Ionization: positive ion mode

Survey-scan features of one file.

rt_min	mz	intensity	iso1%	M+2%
11.14	140.994	9.0e1	-	-
11.14	142.992	4.1e1	-	-
11.16	339.288	8.9e1	-	-
11.17	113.965	4.6e1	-	-
11.17	137.965	4.5e1	-	-
11.20	479.295	7.1e1	-	-
11.23	245.881	4.8e1	-	-
11.24	243.882	7.5e1	-	-
11.24	125.965	3.7e1	-	-
11.27	457.683	4.5e1	-	-
11.28	100.958	4.1e1	-	-
11.29	522.350	3.5e1	-	-
11.29	149.024	5.0e1	-	-
11.29	391.279	3.5e1	-	-
11.31	407.253	7.8e1	-	-
11.31	433.271	4.8e1	-	-
11.31	137.966	4.4e1	-	-
11.34	479.304	6.0e1	-	-
11.36	142.989	4.2e1	-	-
11.36	398.385	3.7e1	-	-
11.37	154.967	5.6e1	-	-
11.38	186.982	7.5e1	-	-
11.39	407.258	7.4e1	-	-
11.41	457.676	4.4e1	51	-
11.44	149.026	5.2e1	-	-
11.47	672.324	6.7e1	-	-
11.47	141.984	5.0e1	-	-
11.50	339.287	8.8e1	-	-
11.50	245.881	4.6e1	-	-
11.51	186.979	6.8e1	-	-
11.52	177.055	6.2e1	15	-
11.54	101.010	9.1e1	-	-
11.55	140.951	4.5e1	-	-
11.58	100.959	4.2e1	-	-
11.59	142.991	3.8e1	-	-
11.60	245.881	5.0e1	14	-
11.61	478.295	9.5e1	-	-
11.61	186.982	7.3e1	-	-
11.62	140.992	1.0e2	-	-
11.62	137.967	3.9e1	-	-
11.64	478.298	9.2e1	42	-
11.64	140.959	5.5e1	-	-
11.64	507.210	4.5e1	-	-
11.66	599.414	3.5e1	-	-
11.67	433.273	5.0e1	-	-
11.68	397.383	9.0e1	-	-
11.68	177.055	6.0e1	-	-
11.69	243.885	9.7e1	23	-
11.69	521.343	7.2e1	-	-
11.70	100.957	4.0e1	-	-
11.70	433.267	4.9e1	-	-
11.71	125.967	3.6e1	-	-
11.73	149.024	4.7e1	-	-
11.74	339.291	8.8e1	-	-
11.75	140.989	1.2e2	-	-
11.76	243.884	1.0e2	-	-
11.76	137.964	4.0e1	-	-
11.78	398.391	4.2e1	-	-
11.78	583.419	3.7e1	38	-
11.79	142.991	3.8e1	-	-
11.80	571.480	4.3e1	-	-
11.81	397.383	1.0e2	-	-
11.81	433.274	4.5e1	-	-
11.82	433.270	6.1e1	-	-
11.82	149.021	5.0e1	-	-
11.87	154.966	4.5e1	-	-
11.88	177.054	5.3e1	-	-
11.89	339.288	8.3e1	-	-
11.90	455.296	6.2e1	-	-
11.94	507.203	4.5e1	-	-
11.94	114.958	4.3e1	-	-
11.94	137.966	4.3e1	-	-
11.95	277.180	9.3e1	-	-
11.97	154.968	4.8e1	-	-
11.99	140.995	8.6e1	-	-
12.02	243.885	9.5e1	22	-
12.03	140.952	4.4e1	-	-
12.03	133.974	3.8e1	-	-
12.04	137.967	3.6e1	-	-
12.05	489.343	3.5e1	-	-
12.06	673.292	6.7e1	-	-
12.07	498.357	4.7e1	-	-
12.07	671.279	3.6e1	-	-
12.08	689.290	5.3e1	-	-
12.08	572.454	3.8e1	-	-
12.09	138.980	1.5e2	-	-
12.09	655.271	4.5e1	-	-
12.11	498.339	3.8e1	-	-
12.11	177.056	5.9e1	-	-
12.12	142.991	5.1e1	-	-
12.12	245.883	5.1e1	24	-
12.14	675.241	4.0e1	39	47
12.15	455.299	4.8e1	-	-
12.15	223.989	3.4e1	-	-
12.16	658.228	4.5e1	-	-
12.17	184.986	1.6e2	-	-
12.17	140.995	8.7e1	-	-
12.17	245.879	4.4e1	-	-
12.18	243.884	1.0e2	-	-
12.18	498.358	4.2e1	-	-
12.19	141.982	4.3e1	-	-
12.23	177.057	5.2e1	-	-
12.23	675.256	4.3e1	-	-
12.24	522.357	1.3e2	43	-
12.25	686.297	4.2e1	-	-
12.25	719.292	3.5e1	-	-
12.26	455.306	4.6e1	-	-
12.27	243.882	9.0e1	-	-
12.27	673.278	8.7e1	-	-
12.27	655.285	4.9e1	-	-
12.27	671.266	4.1e1	-	-
12.29	656.291	3.6e1	-	-
12.29	223.986	4.8e1	-	-
12.30	657.247	8.0e1	-	-
12.30	100.958	4.1e1	-	-
12.31	497.347	1.5e2	-	-
12.31	504.176	7.6e1	-	-
12.31	430.243	4.9e1	-	-
12.31	252.087	3.6e1	-	-
12.33	244.951	5.7e1	-	-
12.35	505.168	1.4e2	-	-
12.35	261.221	9.2e1	-	-
12.35	142.991	4.0e1	-	-
12.35	523.353	3.8e1	-	-
12.36	673.271	9.4e1	-	-
12.36	687.284	3.9e1	54	-
12.38	139.988	8.9e1	-	-
12.38	689.280	7.7e1	43	-
12.38	469.235	6.1e1	-	-
12.38	603.099	5.1e1	-	-
12.38	278.048	4.7e1	-	-
12.38	658.241	4.4e1	-	-
12.38	656.294	4.3e1	-	-
12.38	252.083	4.3e1	-	-
12.39	154.968	3.9e1	-	-
12.40	336.261	1.5e2	-	-
12.40	242.956	1.2e2	-	-
12.40	686.299	4.2e1	-	-
12.40	641.296	3.9e1	-	-
12.41	279.158	1.1e2	-	-
12.41	381.083	4.9e1	-	-
12.41	705.273	4.3e1	-	-
12.41	639.283	1.4e2	-	-
12.41	638.276	1.1e2	-	-
12.41	641.284	3.7e1	-	-
12.41	583.201	3.6e1	-	-
12.42	671.277	7.6e1	64	-
12.42	205.085	6.1e1	-	-
12.42	301.142	3.5e1	-	-
12.43	219.990	5.3e1	-	-
12.43	383.255	4.6e1	-	-
12.44	673.281	9.3e1	-	-
12.44	177.054	6.1e1	-	-
12.44	656.285	5.2e1	-	-
12.47	657.251	8.6e1	-	-
12.47	448.254	6.8e1	-	-
12.47	655.277	5.5e1	-	-
12.47	223.988	4.1e1	-	-
12.48	242.956	1.1e2	-	-
12.48	244.952	4.7e1	-	-
12.50	719.286	3.5e1	41	-
12.52	223.987	4.1e1	-	-
12.53	337.265	3.8e1	-	-
12.53	285.171	5.3e1	-	-
12.53	671.283	4.9e1	-	-
12.54	469.241	4.9e1	-	-
12.56	140.990	1.1e2	-	-
12.56	142.992	4.0e1	-	-
12.56	605.103	3.7e1	-	-
12.56	141.987	3.5e1	-	-
12.57	111.520	6.4e1	-	-
12.57	113.015	3.5e1	-	-
12.58	640.280	5.6e1	-	-
12.59	605.095	3.5e1	-	-
12.60	276.052	9.7e1	-	-
12.61	686.295	5.0e1	-	-
12.61	407.261	3.6e1	-	-
12.61	689.285	3.5e1	-	-
12.62	673.285	5.7e1	65	-
12.64	100.961	3.7e1	-	-
12.64	223.989	3.6e1	-	-
12.67	381.086	4.1e1	-	-
12.68	448.254	6.5e1	-	-
12.68	743.485	3.7e1	-	-
12.69	244.954	3.9e1	-	-
12.70	469.249	6.3e1	-	-
12.70	205.086	5.8e1	-	-
12.70	140.955	4.3e1	-	-
12.70	603.097	4.2e1	-	-
12.71	429.240	1.8e2	-	-
12.71	529.356	5.2e1	-	-
12.75	261.220	7.5e1	-	-
12.75	674.295	3.5e1	-	-
12.76	657.292	6.3e1	49	-
12.76	571.480	6.2e1	41	-
12.76	409.273	1.3e2	-	-
12.76	671.275	5.5e1	-	-
12.76	743.474	5.0e1	-	-
12.76	244.950	3.9e1	-	-
12.77	689.291	5.3e1	-	-
